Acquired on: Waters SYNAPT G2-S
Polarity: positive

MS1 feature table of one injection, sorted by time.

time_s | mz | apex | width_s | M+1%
724 | 726.776 | 3.6e2 | 28 | -
724 | 380.900 | 3.1e2 | 48 | -
724 | 488.871 | 2.7e2 | 44 | -
724 | 241.177 | 2.6e2 | 28 | -
729 | 230.247 | 1.1e3 | 237 | -
729 | 315.177 | 9.9e2 | 225 | -
729 | 514.873 | 8.6e2 | 132 | -
729 | 485.299 | 6.2e2 | 36 | -
729 | 229.105 | 4.5e2 | 101 | -
729 | 371.126 | 3.4e2 | 25 | -
729 | 167.118 | 3.1e2 | 173 | -
729 | 557.090 | 3.1e2 | 20 | -
729 | 165.138 | 2.6e2 | 72 | -
729 | 174.103 | 2.5e2 | 69 | -
729 | 719.539 | 2.5e2 | 31 | -
729 | 165.048 | 2.4e2 | 152 | -
729 | 255.059 | 2.4e2 | 40 | -
729 | 299.149 | 2.3e2 | 25 | -
729 | 207.098 | 2.3e2 | 56 | -
732 | 469.326 | 8.2e2 | 28 | -
732 | 669.968 | 4.6e2 | 16 | -
732 | 787.580 | 4.2e2 | 51 | 58
735 | 135.003 | 7.6e2 | 237 | -
735 | 666.988 | 6.6e2 | 28 | -
735 | 274.873 | 6.5e2 | 128 | -
735 | 421.146 | 4.4e2 | 237 | -
735 | 121.040 | 4.1e2 | 76 | -
735 | 164.143 | 3.7e2 | 180 | -
735 | 120.081 | 3.4e2 | 92 | -
735 | 179.118 | 3.3e2 | 61 | -
735 | 329.157 | 3.1e2 | 25 | -
740 | 286.951 | 3.9e2 | 144 | -
740 | 249.049 | 3.7e2 | 20 | -
744 | 164.119 | 5.7e2 | 64 | -
744 | 151.123 | 4.6e2 | 60 | -
744 | 165.102 | 4.4e2 | 105 | -
744 | 679.341 | 4.4e2 | 20 | -
744 | 669.661 | 4.0e2 | 16 | -
744 | 283.223 | 3.3e2 | 43 | -
744 | 192.139 | 2.5e2 | 28 | -
744 | 257.100 | 2.4e2 | 25 | -
748 | 199.181 | 1.1e3 | 76 | -
748 | 125.091 | 9.3e2 | 213 | -
748 | 659.705 | 5.2e2 | 20 | -
748 | 177.114 | 4.8e2 | 65 | -
748 | 659.008 | 4.8e2 | 25 | -
748 | 287.147 | 4.6e2 | 185 | -
748 | 693.686 | 3.6e2 | 21 | -
748 | 264.844 | 3.3e2 | 56 | -
748 | 163.123 | 3.3e2 | 88 | -
752 | 630.018 | 6.8e2 | 20 | -
752 | 130.065 | 6.1e2 | 205 | -
752 | 643.997 | 5.4e2 | 20 | -
752 | 644.695 | 4.6e2 | 36 | -
752 | 630.692 | 4.0e2 | 20 | -
752 | 190.109 | 3.0e2 | 16 | -
752 | 102.128 | 3.0e2 | 59 | -
752 | 628.366 | 3.0e2 | 16 | -
757 | 137.108 | 1.0e3 | 168 | -
757 | 615.345 | 9.9e2 | 20 | 106
757 | 649.325 | 8.6e2 | 20 | 80
757 | 595.679 | 7.8e2 | 20 | 62
757 | 601.002 | 7.0e2 | 32 | 92
757 | 594.030 | 6.8e2 | 23 | -
757 | 639.968 | 6.6e2 | 25 | -
757 | 457.272 | 5.8e2 | 20 | -
757 | 599.350 | 5.5e2 | 20 | -
757 | 629.322 | 5.3e2 | 36 | 117
757 | 630.623 | 4.7e2 | 15 | -
757 | 624.695 | 4.3e2 | 35 | 106
760 | 585.994 | 1.3e3 | 23 | 108
760 | 619.973 | 1.2e3 | 25 | 63
760 | 595.947 | 9.5e2 | 28 | 76
760 | 580.669 | 9.3e2 | 23 | 76
760 | 610.624 | 8.7e2 | 20 | 145
760 | 640.311 | 8.6e2 | 36 | -
760 | 112.896 | 8.1e2 | 65 | -
760 | 579.017 | 7.9e2 | 23 | 103
760 | 591.318 | 7.8e2 | 25 | -
760 | 634.647 | 7.7e2 | 36 | 130
760 | 610.354 | 7.7e2 | 25 | -
760 | 584.342 | 7.1e2 | 32 | 113
760 | 654.647 | 6.7e2 | 23 | 77
760 | 290.075 | 6.6e2 | 28 | -
760 | 561.970 | 6.3e2 | 36 | 111
760 | 757.430 | 5.6e2 | 33 | -
760 | 605.995 | 5.3e2 | 20 | -
760 | 576.643 | 5.1e2 | 23 | -
760 | 581.273 | 5.0e2 | 48 | -
760 | 645.301 | 4.6e2 | 20 | -
760 | 577.310 | 3.3e2 | 25 | -
763 | 571.318 | 1.6e3 | 20 | 116
763 | 590.622 | 1.5e3 | 20 | 64
763 | 556.644 | 1.4e3 | 28 | 101
763 | 625.297 | 1.3e3 | 20 | 60
763 | 605.299 | 1.3e3 | 28 | 79
763 | 565.992 | 1.2e3 | 28 | 81
763 | 599.974 | 1.1e3 | 28 | 79
763 | 569.667 | 8.9e2 | 20 | -
763 | 564.343 | 8.3e2 | 28 | 88
